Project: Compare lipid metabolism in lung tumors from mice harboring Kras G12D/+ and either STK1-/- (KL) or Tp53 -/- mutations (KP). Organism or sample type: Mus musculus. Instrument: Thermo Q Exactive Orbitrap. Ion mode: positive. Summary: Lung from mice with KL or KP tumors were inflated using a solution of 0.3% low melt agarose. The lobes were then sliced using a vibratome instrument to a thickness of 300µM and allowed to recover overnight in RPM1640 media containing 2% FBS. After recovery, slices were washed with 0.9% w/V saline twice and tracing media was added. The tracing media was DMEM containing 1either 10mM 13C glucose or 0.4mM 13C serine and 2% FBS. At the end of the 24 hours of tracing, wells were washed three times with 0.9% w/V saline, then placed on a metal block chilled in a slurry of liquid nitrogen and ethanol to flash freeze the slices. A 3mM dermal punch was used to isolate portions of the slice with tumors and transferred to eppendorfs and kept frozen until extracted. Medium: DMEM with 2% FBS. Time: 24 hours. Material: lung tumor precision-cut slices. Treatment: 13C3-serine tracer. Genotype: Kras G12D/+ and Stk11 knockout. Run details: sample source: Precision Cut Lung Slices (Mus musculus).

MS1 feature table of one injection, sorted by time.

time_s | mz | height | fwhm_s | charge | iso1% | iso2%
910 | 1455.367 | 9.0e5 | 8 | - | - | -
911 | 1532.397 | 3.2e6 | 12 | - | - | -
911 | 1509.413 | 1.2e6 | 9 | 1 | 126 | -
911 | 718.598 | 8.1e5 | 6 | - | - | -
912 | 556.530 | 6.4e6 | 7 | 1 | 42 | 9
912 | 870.740 | 2.2e6 | 21 | - | - | -
912 | 754.692 | 1.8e6 | 14 | 1 | 54 | -
912 | 880.776 | 1.2e6 | 14 | - | - | -
912 | 1026.849 | 8.6e5 | 5 | - | - | -
912 | 906.718 | 8.9e5 | 5 | 1 | 71 | -
913 | 1467.007 | 3.4e6 | 6 | 1 | 70 | 38
913 | 1449.980 | 2.7e6 | 6 | 1 | 83 | -
913 | 1471.962 | 1.0e6 | 8 | 1 | 107 | -
913 | 535.508 | 9.7e5 | 16 | 1 | 47 | -
913 | 699.647 | 9.5e5 | 8 | - | - | -
913 | 843.686 | 8.4e5 | 8 | - | - | -
913 | 565.555 | 7.9e6 | 6 | 1 | 42 | 10
913 | 599.504 | 3.9e6 | 7 | 1 | 41 | -
913 | 859.795 | 8.5e5 | 16 | - | - | -
914 | 852.645 | 1.3e6 | 7 | 1 | 62 | -
914 | 648.629 | 1.3e6 | 18 | - | - | -
914 | 1451.987 | 9.1e5 | 7 | - | - | -
914 | 636.629 | 7.9e5 | 5 | - | - | -
915 | 809.779 | 3.1e6 | 31 | - | - | -
915 | 598.577 | 1.4e6 | 6 | - | - | -
915 | 698.642 | 1.3e6 | 6 | - | - | -
915 | 856.715 | 1.0e6 | 6 | - | - | -
915 | 832.775 | 5.3e6 | 21 | 1 | 59 | 22
915 | 1350.373 | 3.7e6 | 10 | 1 | 117 | -
915 | 620.634 | 2.7e6 | 8 | 1 | 46 | -
915 | 904.775 | 2.4e6 | 16 | 1 | 78 | 24
915 | 778.744 | 2.4e6 | 23 | - | - | -
915 | 1356.370 | 8.3e5 | 9 | - | - | -
915 | 581.551 | 7.6e5 | 7 | - | - | -
916 | 732.614 | 1.1e6 | 8 | - | - | -
916 | 733.617 | 8.3e5 | 4 | - | - | -
916 | 981.868 | 1.8e6 | 20 | - | - | -
916 | 810.719 | 1.0e6 | 8 | 1 | 53 | -
916 | 912.798 | 7.7e5 | 19 | - | - | -
917 | 1353.372 | 3.6e6 | 11 | 1 | 70 | -
917 | 908.806 | 2.2e6 | 15 | - | - | -
917 | 779.747 | 1.4e6 | 21 | - | - | -
917 | 919.826 | 8.2e5 | 16 | - | - | -
917 | 904.744 | 1.9e6 | 16 | - | - | -
917 | 920.311 | 1.3e6 | 6 | 1 | 83 | 55
917 | 872.735 | 1.1e6 | 5 | 1 | 64 | -
917 | 675.612 | 1.0e6 | 6 | - | - | -
917 | 908.733 | 8.5e5 | 8 | 1 | 78 | -
917 | 1041.774 | 8.0e5 | 10 | - | - | -
918 | 579.535 | 1.9e6 | 18 | - | - | -
918 | 1416.991 | 1.1e6 | 7 | - | - | -
918 | 660.600 | 1.1e6 | 7 | - | - | -
918 | 718.634 | 2.4e6 | 16 | - | - | -
918 | 694.598 | 1.7e6 | 7 | 1 | 58 | -
918 | 909.810 | 1.3e6 | 19 | - | - | -
918 | 1355.370 | 1.3e6 | 11 | - | - | -
918 | 903.719 | 1.1e6 | 16 | 1 | 82 | -
918 | 1399.964 | 9.7e5 | 13 | 1 | 74 | -
918 | 860.807 | 9.6e5 | 14 | - | - | -
919 | 537.524 | 6.1e6 | 18 | 1 | 38 | 11
919 | 865.765 | 2.9e6 | 18 | 1 | 66 | -
919 | 674.608 | 1.9e6 | 15 | - | - | -
919 | 919.716 | 9.5e5 | 13 | - | - | -
919 | 952.776 | 2.5e6 | 15 | 1 | 62 | 25
919 | 603.535 | 2.3e6 | 20 | 1 | 55 | -
919 | 1040.770 | 1.0e6 | 12 | - | - | -
919 | 811.758 | 7.5e5 | 18 | - | - | -
920 | 980.864 | 2.6e6 | 21 | - | - | -
920 | 834.718 | 2.1e6 | 17 | 1 | 57 | -
920 | 918.823 | 1.5e6 | 16 | - | - | -
920 | 856.680 | 1.3e6 | 6 | 1 | 43 | -
920 | 719.638 | 1.2e6 | 17 | - | - | -
920 | 848.683 | 1.1e6 | 9 | - | - | -
920 | 1735.569 | 9.5e5 | 15 | 1 | 137 | 84
920 | 1417.995 | 9.4e5 | 12 | - | - | -
920 | 647.558 | 1.7e6 | 6 | 1 | 44 | -
920 | 647.458 | 1.4e6 | 7 | 1 | 43 | -
920 | 609.524 | 1.2e6 | 17 | 1 | 47 | -
921 | 887.746 | 7.2e6 | 17 | 1 | 63 | 19
921 | 810.755 | 1.1e6 | 19 | - | - | -
921 | 580.538 | 1.0e6 | 17 | - | - | -
922 | 921.694 | 2.0e6 | 10 | 1 | 58 | -
923 | 906.812 | 2.2e6 | 14 | 1 | 62 | -
923 | 699.678 | 2.6e6 | 15 | 1 | 59 | -
923 | 808.703 | 1.6e6 | 9 | 1 | 67 | -
923 | 915.820 | 1.5e6 | 19 | 1 | 38 | -
924 | 786.415 | 1.2e6 | 6 | 1 | 33 | -
924 | 880.716 | 7.7e5 | 11 | - | - | -
924 | 933.810 | 1.5e6 | 26 | - | - | -
924 | 894.692 | 1.2e6 | 13 | - | - | -
925 | 883.763 | 1.6e6 | 6 | - | - | -
925 | 661.537 | 1.6e6 | 7 | 1 | 52 | -
926 | 605.548 | 5.5e6 | 6 | 1 | 43 | 9
926 | 897.732 | 3.8e6 | 18 | - | - | -
926 | 955.852 | 3.5e6 | 29 | 1 | 36 | -
926 | 914.817 | 2.3e6 | 20 | - | - | -
926 | 979.851 | 1.9e6 | 37 | - | - | -
926 | 847.679 | 1.3e6 | 14 | - | - | -
926 | 942.754 | 9.3e6 | 11 | - | - | -
926 | 885.808 | 4.5e6 | 37 | - | - | -
926 | 967.758 | 3.8e6 | 25 | - | - | -
926 | 864.802 | 2.3e6 | 21 | 1 | 61 | -
926 | 947.709 | 9.4e5 | 8 | 1 | 49 | -
927 | 878.761 | 2.3e6 | 18 | - | - | -
928 | 664.660 | 2.3e6 | 6 | 1 | 49 | -
928 | 858.718 | 1.6e6 | 9 | - | - | -
928 | 646.650 | 1.6e6 | 6 | - | - | -
928 | 748.696 | 1.3e6 | 26 | - | - | -
928 | 791.697 | 7.7e5 | 11 | - | - | -
928 | 943.757 | 6.3e6 | 11 | - | - | -
928 | 966.754 | 5.8e6 | 25 | - | - | -
928 | 968.761 | 1.7e6 | 28 | - | - | -
928 | 829.747 | 1.7e6 | 15 | - | - | -
928 | 879.763 | 1.6e6 | 16 | - | - | -
928 | 669.621 | 1.4e6 | 8 | - | - | -
928 | 660.600 | 1.2e6 | 9 | - | - | -
928 | 934.822 | 1.1e6 | 21 | - | - | -
928 | 681.579 | 9.7e5 | 6 | - | - | -
928 | 884.735 | 9.6e5 | 14 | 1 | 76 | -
928 | 540.503 | 7.5e5 | 11 | - | - | -
929 | 932.806 | 2.2e6 | 24 | - | - | -
929 | 633.582 | 2.3e6 | 10 | - | - | -
929 | 1535.417 | 1.8e6 | 7 | - | - | -
930 | 676.624 | 8.2e6 | 7 | 1 | 51 | 10
930 | 659.597 | 3.0e6 | 7 | - | - | -
930 | 668.618 | 2.8e6 | 9 | - | - | -
930 | 790.694 | 1.1e6 | 12 | - | - | -
930 | 1512.431 | 1.1e6 | 7 | - | - | -
930 | 788.748 | 1.0e6 | 10 | - | - | -
930 | 1445.013 | 7.4e5 | 11 | - | - | -
931 | 636.656 | 7.4e6 | 8 | - | - | -
931 | 1309.330 | 3.5e6 | 6 | - | - | -
931 | 1513.435 | 1.8e6 | 7 | 1 | 87 | 50
931 | 1534.414 | 1.4e6 | 8 | - | - | -
931 | 1536.421 | 1.3e6 | 7 | - | - | -
931 | 713.714 | 1.2e6 | 5 | - | - | -
931 | 1332.316 | 9.8e5 | 4 | - | - | -
931 | 1326.293 | 9.6e5 | 5 | - | - | -
931 | 900.733 | 8.1e5 | 11 | - | - | -
931 | 675.645 | 7.0e6 | 7 | - | - | -
931 | 674.642 | 6.0e6 | 7 | - | - | -
931 | 1304.312 | 1.6e6 | 6 | - | - | -
931 | 1507.390 | 1.6e6 | 8 | - | - | -
932 | 676.648 | 9.3e6 | 7 | 1 | 35 | 9
932 | 712.711 | 8.2e5 | 7 | - | - | -
933 | 1306.320 | 7.2e6 | 5 | 1 | 93 | 79
933 | 1329.305 | 4.0e6 | 6 | 1 | 80 | 58
933 | 1305.316 | 3.5e6 | 5 | - | - | -
933 | 1328.302 | 3.0e6 | 6 | - | - | -
933 | 637.659 | 2.7e6 | 8 | 1 | 27 | -
933 | 712.587 | 1.9e6 | 6 | 1 | 44 | -
933 | 1443.006 | 1.9e6 | 11 | 1 | 97 | -
933 | 1327.298 | 1.8e6 | 6 | - | - | -
933 | 1559.420 | 1.8e6 | 6 | 1 | 73 | 46
933 | 947.728 | 1.5e6 | 10 | - | - | -
933 | 1310.334 | 1.3e6 | 5 | - | - | -
933 | 573.488 | 1.1e6 | 10 | - | - | -
933 | 1447.962 | 9.3e5 | 9 | 1 | 102 | -
933 | 1506.381 | 8.3e5 | 8 | - | - | -
933 | 812.672 | 8.0e5 | 8 | - | - | -
933 | 1483.397 | 7.4e5 | 6 | 1 | 141 | -
933 | 1508.396 | 1.9e6 | 7 | 1 | 123 | 88
933 | 1425.980 | 1.6e6 | 11 | 1 | 92 | -
933 | 660.665 | 1.0e6 | 8 | - | - | -
933 | 1558.415 | 9.6e5 | 7 | - | - | -
933 | 634.585 | 8.6e5 | 9 | - | - | -
934 | 828.744 | 2.5e6 | 16 | - | - | -
934 | 784.732 | 1.0e6 | 13 | - | - | -
934 | 946.726 | 2.7e6 | 11 | - | - | -
934 | 601.519 | 1.0e6 | 10 | - | - | -
935 | 1529.376 | 1.2e6 | 8 | 1 | 111 | -
935 | 1581.401 | 8.8e5 | 6 | 1 | 70 | -
935 | 847.754 | 2.7e6 | 10 | - | - | -
935 | 696.686 | 9.3e5 | 9 | - | - | -
936 | 846.751 | 2.8e6 | 10 | - | - | -
936 | 693.637 | 3.2e6 | 17 | - | - | -
936 | 845.749 | 2.4e6 | 13 | - | - | -
936 | 591.571 | 2.0e6 | 6 | - | - | -
937 | 823.679 | 2.7e6 | 24 | 1 | 56 | -
937 | 886.812 | 1.5e6 | 26 | - | - | -
937 | 626.608 | 2.8e6 | 8 | 1 | 43 | -
938 | 678.676 | 7.0e6 | 7 | - | - | -
938 | 609.582 | 1.7e6 | 10 | 1 | 51 | -
938 | 887.790 | 1.4e6 | 46 | - | - | -
938 | 861.737 | 9.5e5 | 13 | - | - | -
938 | 687.553 | 7.7e5 | 6 | - | - | -
938 | 592.574 | 7.9e5 | 9 | - | - | -
939 | 679.679 | 7.2e6 | 7 | - | - | -
939 | 692.634 | 6.1e6 | 16 | - | - | -
939 | 895.748 | 3.2e6 | 13 | - | - | -
939 | 956.807 | 8.3e5 | 21 | - | - | -
939 | 896.754 | 4.5e6 | 12 | 1 | 54 | -
939 | 1055.298 | 2.9e6 | 6 | 1 | 104 | 59
939 | 898.698 | 2.6e6 | 15 | - | - | -
939 | 975.810 | 2.0e6 | 14 | - | - | -
939 | 904.775 | 1.9e6 | 15 | - | - | -
939 | 860.733 | 1.7e6 | 10 | - | - | -
939 | 953.757 | 1.4e6 | 14 | - | - | -
939 | 625.519 | 1.1e6 | 30 | - | - | -
939 | 856.746 | 7.9e5 | 14 | - | - | -
940 | 634.640 | 1.0e6 | 14 | - | - | -
940 | 977.757 | 2.3e6 | 17 | - | - | -
940 | 743.652 | 9.4e5 | 14 | - | - | -
940 | 1727.508 | 9.0e5 | 13 | - | - | -
941 | 893.701 | 5.6e6 | 17 | - | - | -
941 | 1054.296 | 2.6e6 | 7 | - | - | -
941 | 913.668 | 1.0e6 | 13 | - | - | -
941 | 1732.462 | 9.7e5 | 12 | - | - | -
941 | 686.642 | 8.5e5 | 6 | - | - | -
941 | 1703.507 | 1.6e6 | 5 | 1 | 93 | 49
941 | 899.701 | 8.9e5 | 18 | - | - | -
942 | 922.728 | 6.8e6 | 6 | - | - | -
942 | 929.747 | 4.0e6 | 22 | - | - | -
942 | 897.694 | 4.0e6 | 15 | - | - | -
942 | 622.650 | 3.3e6 | 6 | 1 | 40 | 17
942 | 728.634 | 2.8e6 | 5 | 1 | 40 | -
942 | 836.735 | 1.5e6 | 17 | - | - | -
942 | 674.608 | 8.3e5 | 4 | - | - | -
942 | 626.522 | 7.4e5 | 21 | - | - | -
942 | 780.708 | 3.2e6 | 23 | 1 | 50 | -
942 | 886.786 | 2.5e6 | 46 | - | - | -
942 | 914.793 | 2.1e6 | 13 | - | - | -
942 | 978.760 | 1.7e6 | 15 | 1 | 41 | -
942 | 895.706 | 1.3e6 | 16 | - | - | -
942 | 1778.527 | 8.9e5 | 12 | - | - | -
942 | 1729.515 | 8.1e5 | 12 | - | - | -
943 | 577.519 | 2.8e6 | 30 | 1 | 41 | -
943 | 839.752 | 1.1e6 | 13 | 1 | 34 | -
943 | 954.760 | 1.1e6 | 17 | - | - | -
943 | 700.624 | 7.4e5 | 11 | - | - | -
944 | 964.808 | 1.2e6 | 16 | - | - | -
944 | 915.795 | 1.1e6 | 16 | - | - | -
944 | 930.751 | 9.8e5 | 18 | - | - | -
944 | 801.698 | 9.7e5 | 16 | - | - | -
945 | 742.649 | 1.6e6 | 15 | - | - | -
945 | 838.749 | 1.6e6 | 11 | - | - | -
946 | 996.801 | 9.3e6 | 15 | 1 | 68 | -
946 | 732.614 | 9.2e6 | 8 | 1 | 47 | 12
946 | 880.736 | 1.6e6 | 18 | - | - | -
946 | 1733.465 | 1.1e6 | 13 | - | - | -
946 | 1001.755 | 9.9e5 | 13 | - | - | -
946 | 855.745 | 9.3e5 | 13 | - | - | -
946 | 694.634 | 3.8e6 | 9 | 1 | 50 | -
946 | 902.780 | 3.1e6 | 15 | 1 | 63 | -
946 | 688.587 | 1.3e6 | 6 | 1 | 47 | -
946 | 768.649 | 1.3e6 | 7 | 1 | 52 | -
946 | 1728.509 | 1.2e6 | 11 | - | - | -
947 | 930.839 | 4.4e6 | 24 | 1 | 26 | -
947 | 894.704 | 3.0e6 | 20 | - | - | -
947 | 921.760 | 1.0e6 | 13 | - | - | -
947 | 827.713 | 9.8e5 | 18 | - | - | -
947 | 659.597 | 1.9e6 | 10 | - | - | -
947 | 782.629 | 1.3e6 | 9 | 1 | 68 | -
947 | 953.801 | 1.3e6 | 17 | - | - | -
948 | 898.726 | 4.1e6 | 11 | 1 | 56 | 16
948 | 943.715 | 3.7e6 | 24 | 1 | 62 | 25
948 | 934.879 | 1.1e6 | 26 | - | - | -
948 | 812.735 | 2.7e6 | 6 | 1 | 61 | 21
948 | 834.718 | 2.4e6 | 8 | - | - | -
948 | 799.681 | 1.9e6 | 6 | 1 | 44 | -
948 | 602.623 | 1.2e6 | 7 | 1 | 56 | -
948 | 1454.003 | 8.3e5 | 9 | - | - | -
949 | 965.810 | 1.3e6 | 12 | - | - | -
949 | 1017.773 | 4.9e6 | 11 | 1 | 35 | 14
949 | 599.503 | 2.6e6 | 23 | 1 | 53 | -
949 | 523.472 | 1.5e6 | 12 | - | - | -
949 | 1473.978 | 1.0e6 | 9 | 1 | 95 | 66
950 | 814.671 | 2.6e6 | 7 | 1 | 52 | 25
950 | 952.798 | 1.6e6 | 17 | - | - | -
950 | 910.751 | 1.0e6 | 14 | - | - | -
950 | 521.456 | 7.8e5 | 15 | - | - | -
950 | 1469.022 | 2.5e6 | 8 | 1 | 103 | 45
950 | 1452.999 | 1.8e6 | 9 | - | - | -
950 | 1758.557 | 9.3e5 | 4 | - | - | -
951 | 1016.770 | 6.6e6 | 12 | - | - | -
951 | 601.519 | 1.7e6 | 12 | - | - | -
952 | 670.598 | 1.8e6 | 8 | - | - | -
952 | 1451.996 | 1.7e6 | 9 | - | - | -
952 | 934.788 | 1.1e6 | 20 | - | - | -
952 | 824.734 | 8.3e5 | 6 | - | - | -
952 | 602.522 | 8.2e5 | 14 | - | - | -
953 | 862.749 | 1.7e6 | 13 | - | - | -
953 | 813.698 | 1.6e6 | 6 | 1 | 52 | -
953 | 1021.726 | 7.5e5 | 13 | 1 | 65 | -
954 | 933.784 | 1.4e6 | 19 | - | - | -
954 | 671.601 | 8.4e5 | 7 | - | - | -
955 | 714.603 | 4.4e6 | 6 | 1 | 58 | 14
955 | 804.744 | 9.9e5 | 11 | 1 | 44 | -
955 | 935.883 | 9.8e5 | 26 | - | - | -
955 | 810.718 | 2.8e6 | 10 | 1 | 49 | -
955 | 847.679 | 1.4e6 | 9 | - | - | -
955 | 936.765 | 1.1e6 | 14 | - | - | -
956 | 864.766 | 1.6e6 | 15 | - | - | -
956 | 981.788 | 1.3e6 | 17 | - | - | -
956 | 652.624 | 1.0e6 | 8 | 1 | 55 | -
956 | 780.744 | 9.0e5 | 12 | 1 | 51 | -
956 | 824.655 | 5.8e6 | 9 | - | - | -
957 | 865.768 | 1.2e6 | 14 | - | - | -
957 | 860.716 | 1.1e6 | 14 | - | - | -
957 | 937.769 | 9.2e5 | 14 | - | - | -
958 | 825.659 | 3.6e6 | 8 | 1 | 29 | -
958 | 759.632 | 1.8e6 | 8 | 1 | 26 | -
958 | 861.737 | 9.7e5 | 13 | - | - | -
958 | 982.792 | 9.5e5 | 26 | - | - | -
958 | 744.650 | 1.5e6 | 7 | 1 | 54 | -
958 | 740.640 | 8.2e5 | 14 | - | - | -
959 | 801.697 | 1.2e6 | 6 | - | - | -
959 | 944.759 | 6.7e6 | 23 | - | - | -
959 | 758.629 | 3.5e6 | 8 | - | - | -
959 | 886.749 | 2.1e6 | 7 | - | - | -
959 | 860.735 | 1.5e6 | 10 | - | - | -
959 | 947.746 | 8.2e5 | 18 | - | - | -
960 | 931.772 | 4.3e6 | 31 | 1 | 76 | -
960 | 886.822 | 3.9e6 | 27 | - | - | -
960 | 509.493 | 1.7e6 | 15 | - | - | -
960 | 892.799 | 1.4e6 | 16 | - | - | -
961 | 945.759 | 2.5e6 | 19 | - | - | -
961 | 859.714 | 2.3e6 | 16 | - | - | -
961 | 838.753 | 2.1e6 | 9 | 1 | 61 | 22
962 | 832.716 | 8.6e5 | 9 | - | - | -
963 | 870.703 | 5.3e6 | 16 | - | - | -
963 | 720.650 | 3.9e6 | 9 | 1 | 41 | 12
963 | 890.792 | 3.4e6 | 16 | - | - | -
963 | 887.825 | 2.6e6 | 23 | - | - | -
963 | 947.709 | 2.0e6 | 20 | - | - | -
963 | 912.765 | 1.7e6 | 13 | - | - | -
963 | 1739.512 | 9.2e5 | 19 | - | - | -
963 | 853.784 | 8.8e5 | 15 | - | - | -
963 | 878.780 | 5.5e6 | 18 | - | - | -
963 | 1684.463 | 3.4e6 | 15 | 1 | 124 | -
963 | 1763.513 | 8.0e5 | 8 | 1 | 50 | -
964 | 860.769 | 1.2e6 | 12 | 1 | 62 | -
964 | 685.613 | 9.7e5 | 9 | 1 | 64 | -
964 | 852.782 | 6.0e6 | 17 | - | - | -
964 | 834.719 | 3.0e6 | 9 | 1 | 62 | -
964 | 871.706 | 1.6e6 | 19 | - | - | -
964 | 799.681 | 1.2e6 | 9 | 1 | 65 | -
964 | 793.612 | 1.1e6 | 9 | - | - | -
964 | 888.829 | 1.1e6 | 12 | - | - | -
964 | 839.713 | 8.1e5 | 8 | 1 | 62 | -
966 | 1679.507 | 6.2e6 | 14 | 1 | 115 | 67
966 | 879.784 | 3.0e6 | 19 | 1 | 24 | -
966 | 729.637 | 1.1e6 | 7 | - | - | -
966 | 1736.569 | 8.6e5 | 9 | - | - | -
966 | 862.785 | 1.4e6 | 14 | 1 | 74 | -
966 | 948.714 | 1.2e6 | 18 | - | - | -
966 | 874.749 | 1.2e6 | 9 | 1 | 72 | -
966 | 1738.509 | 1.1e6 | 12 | - | - | -
966 | 794.617 | 1.1e6 | 6 | - | - | -
966 | 966.755 | 9.0e5 | 9 | - | - | -
967 | 869.699 | 8.4e6 | 19 | - | - | -
967 | 896.753 | 7.3e6 | 13 | 1 | 56 | -
967 | 667.679 | 3.7e6 | 7 | - | - | -
967 | 1686.467 | 2.5e6 | 14 | 1 | 50 | -
967 | 891.797 | 2.2e6 | 13 | - | - | -
967 | 1682.517 | 1.6e6 | 13 | 1 | 58 | -
967 | 577.509 | 1.1e6 | 10 | - | - | -
967 | 551.503 | 7.6e6 | 25 | 1 | 40 | -
967 | 734.629 | 2.7e6 | 8 | 1 | 46 | 15
967 | 728.634 | 1.9e6 | 7 | - | - | -
967 | 838.814 | 1.3e6 | 26 | - | - | -
967 | 858.731 | 7.6e5 | 12 | 1 | 53 | -
968 | 668.683 | 5.0e6 | 6 | 1 | 37 | -
968 | 836.772 | 1.6e6 | 24 | - | - | -
968 | 1733.554 | 1.4e6 | 16 | 1 | 136 | 97
968 | 696.614 | 1.3e6 | 8 | 1 | 50 | -
968 | 920.828 | 1.0e6 | 16 | 1 | 83 | -
968 | 855.731 | 6.8e6 | 18 | 1 | 29 | -
968 | 576.507 | 5.6e6 | 18 | - | - | -
968 | 666.676 | 4.5e6 | 7 | - | - | -
968 | 871.748 | 3.0e6 | 16 | - | - | -
968 | 837.738 | 2.7e6 | 17 | - | - | -
968 | 699.595 | 1.8e6 | 7 | 1 | 53 | -
968 | 690.603 | 1.4e6 | 5 | 1 | 53 | -
968 | 1740.517 | 1.0e6 | 9 | - | - | -
968 | 824.683 | 9.3e5 | 14 | - | - | -
968 | 893.799 | 7.5e5 | 27 | - | - | -
969 | 727.566 | 8.8e6 | 7 | 1 | 56 | 16
969 | 935.825 | 1.4e6 | 17 | - | - | -
969 | 749.548 | 1.3e6 | 6 | - | - | -
969 | 910.749 | 1.1e6 | 8 | - | - | -
969 | 994.331 | 9.6e5 | 7 | - | - | -
969 | 811.758 | 8.5e5 | 17 | - | - | -
969 | 875.700 | 8.4e5 | 6 | - | - | -
971 | 995.330 | 7.4e5 | 7 | - | - | -
971 | 1446.026 | 7.6e5 | 18 | - | - | -
971 | 911.753 | 7.5e5 | 9 | - | - | -
972 | 837.775 | 1.0e6 | 20 | - | - | -
972 | 889.669 | 8.8e5 | 14 | - | - | -
972 | 873.694 | 4.1e6 | 14 | 1 | 56 | -
972 | 930.783 | 2.1e6 | 17 | - | - | -
972 | 934.821 | 1.9e6 | 19 | - | - | -
972 | 996.329 | 8.0e5 | 7 | - | - | -
973 | 716.618 | 7.6e5 | 16 | - | - | -
974 | 929.778 | 6.1e6 | 15 | - | - | -
974 | 836.808 | 5.4e6 | 33 | 1 | 61 | -
974 | 836.735 | 4.1e6 | 13 | - | - | -
974 | 812.734 | 2.0e6 | 9 | - | - | -
974 | 888.766 | 1.8e6 | 14 | 1 | 67 | 17
974 | 810.755 | 1.5e6 | 16 | - | - | -
